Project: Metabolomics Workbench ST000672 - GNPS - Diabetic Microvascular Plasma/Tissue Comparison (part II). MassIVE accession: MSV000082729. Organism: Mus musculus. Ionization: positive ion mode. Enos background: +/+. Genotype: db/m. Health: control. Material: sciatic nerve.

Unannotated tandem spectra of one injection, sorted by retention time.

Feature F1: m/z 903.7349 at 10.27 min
```text
m/z 184.0734, Int. 4.6
m/z 601.5160, Int. 15.6
m/z 602.5205, Int. 56.0
m/z 603.5244, Int. 100.0
m/z 604.5300, Int. 98.3
m/z 605.5388, Int. 50.2
m/z 606.5432, Int. 34.1
m/z 623.4988, Int. 4.9
m/z 816.6461, Int. 4.9
m/z 886.7733, Int. 37.7
```

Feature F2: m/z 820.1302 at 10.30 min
```text
m/z 184.0647, Int. 10.6
m/z 184.0733, Int. 11.8
m/z 547.4720, Int. 46.8
m/z 549.4905, Int. 100.0
m/z 575.4929, Int. 37.6
m/z 635.6037, Int. 32.9
m/z 635.6144, Int. 13.2
m/z 718.5579, Int. 14.0
m/z 732.5490, Int. 82.5
```

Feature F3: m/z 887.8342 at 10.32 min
```text
m/z 587.5010, Int. 34.1
m/z 588.5034, Int. 68.8
m/z 589.5162, Int. 51.8
m/z 590.5200, Int. 100.0
m/z 599.4973, Int. 20.4
m/z 600.5042, Int. 38.7
m/z 601.5157, Int. 29.7
m/z 602.5200, Int. 64.2
m/z 604.5352, Int. 11.1
m/z 870.7582, Int. 52.4
```

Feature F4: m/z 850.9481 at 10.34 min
```text
m/z 549.4846, Int. 11.1
m/z 550.4893, Int. 29.4
m/z 551.4955, Int. 42.8
m/z 552.5043, Int. 43.4
m/z 553.5071, Int. 43.0
m/z 575.5011, Int. 33.8
m/z 576.5036, Int. 89.0
m/z 577.5069, Int. 100.0
m/z 578.5189, Int. 27.0
m/z 579.5224, Int. 32.7
```

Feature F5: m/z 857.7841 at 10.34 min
```text
m/z 313.2727, Int. 6.6
m/z 527.4800, Int. 7.7
m/z 545.4866, Int. 9.7
m/z 575.4991, Int. 44.9
m/z 577.5146, Int. 17.6
m/z 601.5150, Int. 100.0
m/z 603.5303, Int. 13.5
m/z 839.7432, Int. 28.1
```

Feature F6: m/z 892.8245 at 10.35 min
```text
m/z 88.1135, Int. 11.7
m/z 575.4996, Int. 8.3
m/z 576.5042, Int. 2.3
m/z 577.5156, Int. 7.1
m/z 601.5151, Int. 6.0
m/z 603.5321, Int. 5.3
m/z 833.5892, Int. 1.4
m/z 857.7587, Int. 1.9
m/z 874.7811, Int. 2.4
m/z 892.8193, Int. 100.0
```

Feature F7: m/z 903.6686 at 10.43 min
```text
m/z 600.5063, Int. 5.0
m/z 601.5135, Int. 18.3
m/z 602.5200, Int. 43.5
m/z 603.5279, Int. 89.3
m/z 604.5333, Int. 100.0
m/z 605.5402, Int. 40.7
m/z 606.5436, Int. 32.0
m/z 886.7827, Int. 30.3
```

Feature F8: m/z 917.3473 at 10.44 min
```text
m/z 603.5252, Int. 2.7
m/z 611.8744, Int. 4.5
m/z 612.8821, Int. 54.6
m/z 613.8901, Int. 29.1
m/z 614.8957, Int. 2.6
m/z 617.5409, Int. 3.0
m/z 618.5488, Int. 2.3
m/z 917.3425, Int. 100.0
```

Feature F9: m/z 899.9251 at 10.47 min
```text
m/z 184.0733, Int. 16.6
m/z 575.5029, Int. 6.6
m/z 577.5186, Int. 6.7
m/z 599.4992, Int. 29.3
m/z 600.5040, Int. 61.2
m/z 601.5163, Int. 54.9
m/z 602.5178, Int. 100.0
m/z 603.5313, Int. 9.1
m/z 604.5366, Int. 8.6
m/z 882.7591, Int. 40.8
```

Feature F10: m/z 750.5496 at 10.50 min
```text
m/z 88.1123, Int. 3.7
m/z 133.1026, Int. 1.3
m/z 292.2924, Int. 1.2
m/z 361.2727, Int. 14.2
m/z 364.2499, Int. 1.2
m/z 387.2866, Int. 10.6
m/z 390.2755, Int. 9.6
m/z 609.5274, Int. 2.8
m/z 707.4908, Int. 1.3
m/z 750.5419, Int. 100.0
```

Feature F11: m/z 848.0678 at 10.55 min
```text
m/z 184.0723, Int. 29.2
m/z 549.4825, Int. 26.6
m/z 549.5071, Int. 33.5
m/z 550.5217, Int. 30.9
m/z 573.4863, Int. 42.2
m/z 574.4914, Int. 87.0
m/z 575.5024, Int. 63.4
m/z 576.5087, Int. 100.0
m/z 602.5406, Int. 26.6
m/z 760.5836, Int. 99.7
```

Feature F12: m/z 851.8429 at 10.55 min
```text
m/z 550.4880, Int. 6.4
m/z 551.5002, Int. 39.4
m/z 552.5030, Int. 58.4
m/z 577.5149, Int. 66.7
m/z 578.5183, Int. 100.0
m/z 580.5321, Int. 5.0
```

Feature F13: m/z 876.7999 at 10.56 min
```text
m/z 265.2509, Int. 8.0
m/z 575.4973, Int. 39.2
m/z 577.5125, Int. 100.0
m/z 578.9045, Int. 7.0
m/z 579.0916, Int. 7.8
m/z 579.5236, Int. 23.4
m/z 603.5283, Int. 93.3
m/z 605.5397, Int. 22.8
m/z 859.7690, Int. 20.8
m/z 876.7934, Int. 65.8
```

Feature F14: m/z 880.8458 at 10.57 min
```text
m/z 577.5093, Int. 15.1
m/z 578.5154, Int. 40.8
m/z 579.5212, Int. 80.2
m/z 580.5255, Int. 100.0
m/z 581.5284, Int. 62.3
m/z 604.5328, Int. 16.4
m/z 605.5362, Int. 46.3
m/z 606.5408, Int. 65.7
m/z 607.5428, Int. 46.6
m/z 863.7798, Int. 7.0
```

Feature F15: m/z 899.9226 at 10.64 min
```text
m/z 184.0724, Int. 19.0
m/z 599.5005, Int. 26.7
m/z 600.5021, Int. 67.6
m/z 601.5132, Int. 56.4
m/z 602.5192, Int. 100.0
m/z 603.5328, Int. 4.4
m/z 604.5359, Int. 7.6
m/z 882.7551, Int. 38.8
```

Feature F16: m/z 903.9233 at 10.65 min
```text
m/z 576.5041, Int. 9.0
m/z 601.5148, Int. 43.7
m/z 602.5182, Int. 59.7
m/z 603.5294, Int. 73.7
m/z 604.5331, Int. 100.0
m/z 605.5472, Int. 39.6
m/z 606.5483, Int. 55.2
m/z 629.5475, Int. 5.6
m/z 630.5508, Int. 13.1
m/z 886.7885, Int. 34.0
```

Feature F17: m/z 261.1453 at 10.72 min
```text
m/z 88.1187, Int. 16.1
m/z 98.9768, Int. 100.0
m/z 99.9806, Int. 16.7
m/z 141.0407, Int. 29.2
m/z 159.0378, Int. 34.1
m/z 159.0660, Int. 12.4
m/z 159.9930, Int. 21.8
m/z 160.0394, Int. 12.4
m/z 201.0406, Int. 27.9
m/z 242.9789, Int. 17.2
```

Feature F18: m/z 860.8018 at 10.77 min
```text
m/z 184.0699, Int. 8.4
m/z 561.5237, Int. 48.8
m/z 563.5374, Int. 84.2
m/z 575.5040, Int. 12.1
m/z 587.5381, Int. 30.4
m/z 589.5527, Int. 11.9
m/z 601.5154, Int. 13.7
m/z 603.5276, Int. 21.5
m/z 843.7786, Int. 20.9
m/z 860.7977, Int. 100.0
```

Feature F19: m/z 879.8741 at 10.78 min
```text
m/z 552.5063, Int. 7.5
m/z 577.5168, Int. 74.5
m/z 578.5203, Int. 95.1
m/z 579.5321, Int. 64.9
m/z 580.5350, Int. 85.3
m/z 605.5479, Int. 71.1
m/z 606.5518, Int. 100.0
m/z 608.5654, Int. 4.6
m/z 862.7930, Int. 7.3
m/z 877.0103, Int. 4.8
```

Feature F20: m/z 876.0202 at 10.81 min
```text
m/z 575.5010, Int. 55.2
m/z 576.5057, Int. 100.0
m/z 577.5168, Int. 38.9
m/z 578.5204, Int. 60.5
m/z 601.5185, Int. 32.7
m/z 602.5205, Int. 73.0
m/z 603.5344, Int. 11.4
m/z 604.5342, Int. 27.5
m/z 788.6172, Int. 7.2
m/z 858.7554, Int. 18.4
```

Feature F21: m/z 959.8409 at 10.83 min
```text
m/z 602.5192, Int. 24.9
m/z 603.5225, Int. 46.7
m/z 604.5261, Int. 32.6
m/z 658.5818, Int. 24.0
m/z 659.5871, Int. 58.0
m/z 660.5912, Int. 75.1
m/z 661.6003, Int. 51.8
m/z 662.6046, Int. 45.6
m/z 872.7056, Int. 100.0
m/z 942.8445, Int. 37.3
```

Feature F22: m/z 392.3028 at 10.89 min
```text
m/z 149.0232, Int. 100.0
m/z 150.0270, Int. 48.9
m/z 167.0331, Int. 12.5
m/z 168.0369, Int. 6.4
m/z 279.1587, Int. 4.2
m/z 280.1621, Int. 7.1
```

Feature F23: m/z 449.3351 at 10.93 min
```text
m/z 59.0631, Int. 54.0
m/z 88.1141, Int. 7.1
m/z 89.1162, Int. 3.8
m/z 102.1295, Int. 4.5
m/z 449.3390, Int. 100.0
```

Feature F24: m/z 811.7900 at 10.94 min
```text
m/z 184.0730, Int. 17.9
m/z 264.2679, Int. 4.5
m/z 537.5248, Int. 9.1
m/z 538.5252, Int. 17.8
m/z 631.6190, Int. 11.0
m/z 738.7101, Int. 7.0
m/z 752.5182, Int. 3.7
m/z 752.5422, Int. 3.7
m/z 793.6705, Int. 22.8
m/z 811.7950, Int. 100.0
```

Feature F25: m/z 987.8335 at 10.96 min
```text
m/z 603.5197, Int. 1.5
m/z 604.5364, Int. 1.5
m/z 605.5476, Int. 2.6
m/z 687.6176, Int. 1.9
m/z 688.6327, Int. 1.5
m/z 872.7157, Int. 2.7
m/z 886.7438, Int. 3.6
m/z 900.7385, Int. 20.0
m/z 905.7497, Int. 2.0
m/z 987.8271, Int. 100.0
```

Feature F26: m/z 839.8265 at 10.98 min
```text
m/z 553.5113, Int. 0.8
m/z 565.5126, Int. 1.3
m/z 565.5604, Int. 1.1
m/z 566.5240, Int. 2.0
m/z 566.5581, Int. 2.1
m/z 700.6995, Int. 0.9
m/z 766.7366, Int. 2.5
m/z 766.7596, Int. 1.5
m/z 780.5577, Int. 1.2
m/z 839.8286, Int. 100.0
```

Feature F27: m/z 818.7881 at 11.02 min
```text
m/z 184.0732, Int. 36.5
m/z 521.5275, Int. 20.5
m/z 545.5266, Int. 7.5
m/z 547.4706, Int. 18.5
m/z 573.4792, Int. 6.9
m/z 633.5742, Int. 18.2
m/z 703.6595, Int. 11.4
m/z 731.5698, Int. 16.1
m/z 760.5787, Int. 100.0
m/z 818.7972, Int. 23.4
```

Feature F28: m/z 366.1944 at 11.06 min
```text
m/z 88.1137, Int. 47.4
m/z 201.0470, Int. 7.9
m/z 279.0933, Int. 100.0
m/z 331.9501, Int. 5.1
m/z 366.1963, Int. 29.2
```

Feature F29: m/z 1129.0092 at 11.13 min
```text
m/z 573.4850, Int. 11.2
m/z 575.5009, Int. 21.1
m/z 577.5179, Int. 8.9
m/z 599.4989, Int. 8.7
m/z 601.5195, Int. 7.7
m/z 829.7242, Int. 8.3
m/z 831.7396, Int. 4.6
m/z 855.7398, Int. 43.8
m/z 1111.9789, Int. 4.5
m/z 1129.0059, Int. 100.0
```

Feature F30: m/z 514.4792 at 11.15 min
```text
m/z 88.1122, Int. 90.6
m/z 102.1294, Int. 16.7
m/z 116.1421, Int. 9.7
m/z 413.2426, Int. 9.2
m/z 413.2648, Int. 26.0
m/z 413.2836, Int. 29.4
m/z 497.3640, Int. 10.1
m/z 514.4797, Int. 100.0
```
